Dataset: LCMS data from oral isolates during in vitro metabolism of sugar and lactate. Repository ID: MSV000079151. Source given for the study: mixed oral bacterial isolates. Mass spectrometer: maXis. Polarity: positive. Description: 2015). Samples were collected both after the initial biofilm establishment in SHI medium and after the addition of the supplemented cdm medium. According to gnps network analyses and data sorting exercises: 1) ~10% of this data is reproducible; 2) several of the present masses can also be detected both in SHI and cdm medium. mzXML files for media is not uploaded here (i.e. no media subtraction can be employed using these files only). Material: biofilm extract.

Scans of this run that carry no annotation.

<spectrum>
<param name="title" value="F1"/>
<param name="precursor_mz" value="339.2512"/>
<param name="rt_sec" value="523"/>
<mass_to_charge>339.251 337.267 337.234 337.175 337.101 329.089 303.227 293.236 283.161 281.180 271.073 269.082 257.220 181.122 166.167 152.010 141.070 139.110</mass_to_charge>
<intensity>100 48 44 40 52 17 42 13 14 14 14 14 21 16 17 14 14 15</intensity>
</spectrum>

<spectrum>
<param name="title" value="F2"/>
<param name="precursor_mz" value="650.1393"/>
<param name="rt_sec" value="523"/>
<mass_to_charge>650.138 648.142 647.194 617.168 616.180 614.164 596.475 591.109 581.345 555.145 465.701 448.035 343.223 337.174 331.225 277.912 273.230 254.099</mass_to_charge>
<intensity>100 25 35 16 22 27 17 24 16 25 18 19 18 20 30 16 17 16</intensity>
</spectrum>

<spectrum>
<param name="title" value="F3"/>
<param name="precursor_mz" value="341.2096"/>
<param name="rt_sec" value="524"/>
<mass_to_charge>341.208 339.252 339.188 332.209 321.244 307.177 300.216 300.178 280.186 257.221 207.071 204.155 177.165 176.109 175.149 147.077 145.107 105.032</mass_to_charge>
<intensity>100 11 21 10 29 14 11 12 11 10 10 13 24 12 10 11 11 10</intensity>
</spectrum>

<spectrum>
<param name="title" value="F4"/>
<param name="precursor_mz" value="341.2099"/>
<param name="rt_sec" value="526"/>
<mass_to_charge>341.209 339.242 339.109 339.019 332.154 321.248 319.122 302.680 276.252 257.234 235.177 223.047 189.162 187.153 183.110 158.034 131.000 105.032</mass_to_charge>
<intensity>100 7 7 7 7 6 7 8 7 7 8 6 8 7 7 9 7 7</intensity>
</spectrum>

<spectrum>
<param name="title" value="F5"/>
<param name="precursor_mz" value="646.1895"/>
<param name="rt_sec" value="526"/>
<mass_to_charge>646.183 644.012 641.995 633.171 631.154 621.100 617.184 616.174 614.167 595.683 591.132 589.187 569.111 513.140 482.269 343.223 329.150 292.007</mass_to_charge>
<intensity>10 100 7 7 11 7 7 9 8 8 7 8 9 7 8 8 7 7</intensity>
</spectrum>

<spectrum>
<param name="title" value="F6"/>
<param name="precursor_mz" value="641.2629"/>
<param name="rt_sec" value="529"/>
<mass_to_charge>641.266 529.228 490.886 459.251 447.033 432.175 431.179 430.177 412.159 370.150 361.222 355.135 345.247 325.169 323.200 311.159 309.180 170.074</mass_to_charge>
<intensity>40 25 23 23 23 29 53 100 33 36 27 35 23 22 24 23 31 27</intensity>
</spectrum>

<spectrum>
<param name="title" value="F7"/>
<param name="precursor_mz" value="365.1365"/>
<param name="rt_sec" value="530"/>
<mass_to_charge>365.137 363.252 346.073 341.225 325.215 323.198 322.991 322.201 296.932 249.102 239.118 236.997 229.158 211.149 195.916 182.082 144.887 141.077</mass_to_charge>
<intensity>100 18 17 13 16 25 13 13 12 13 12 12 15 12 14 21 15 14</intensity>
</spectrum>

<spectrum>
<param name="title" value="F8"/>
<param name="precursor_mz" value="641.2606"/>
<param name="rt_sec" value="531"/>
<mass_to_charge>639.174 638.661 582.420 581.527 576.164 557.162 479.053 358.217 353.180 351.122 339.196 337.107 329.218 327.214 320.250 319.182 268.935 144.074</mass_to_charge>
<intensity>64 72 65 65 70 72 66 72 65 80 95 65 69 66 100 78 64 65</intensity>
</spectrum>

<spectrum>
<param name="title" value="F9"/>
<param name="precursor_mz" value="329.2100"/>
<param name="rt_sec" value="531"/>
<mass_to_charge>329.208 327.229 327.189 305.164 299.151 295.138 287.187 268.167 249.259 248.014 225.085 211.030 185.005 183.115 179.079 165.137 135.005 129.069</mass_to_charge>
<intensity>100 22 15 14 13 16 15 14 14 14 14 14 15 17 14 14 13 15</intensity>
</spectrum>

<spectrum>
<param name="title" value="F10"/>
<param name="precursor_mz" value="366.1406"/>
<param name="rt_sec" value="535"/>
<mass_to_charge>364.349 347.177 337.222 334.672 327.232 327.195 325.216 323.209 309.220 303.234 299.812 295.928 267.172 242.197 215.991 195.142 131.091 107.963</mass_to_charge>
<intensity>97 82 89 82 100 91 83 83 91 85 83 86 92 97 80 98 97 94</intensity>
</spectrum>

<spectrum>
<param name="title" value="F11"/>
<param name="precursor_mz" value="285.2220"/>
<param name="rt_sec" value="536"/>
<mass_to_charge>283.229 269.191 268.214 259.210 251.180 245.890 229.158 213.161 212.012 195.117 184.126 177.026 167.179 166.075 155.081 149.134 141.070 105.069</mass_to_charge>
<intensity>75 86 81 70 84 86 70 73 89 65 100 62 64 61 92 64 64 74</intensity>
</spectrum>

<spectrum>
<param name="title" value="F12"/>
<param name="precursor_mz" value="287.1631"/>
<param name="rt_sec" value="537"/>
<mass_to_charge>287.162 270.189 269.231 269.196 265.081 214.173 213.161 211.149 211.111 187.144 181.105 174.941 173.129 170.006 169.081 157.102 135.117 128.062</mass_to_charge>
<intensity>100 6 8 13 6 5 9 6 6 5 6 6 7 5 6 6 5 5</intensity>
</spectrum>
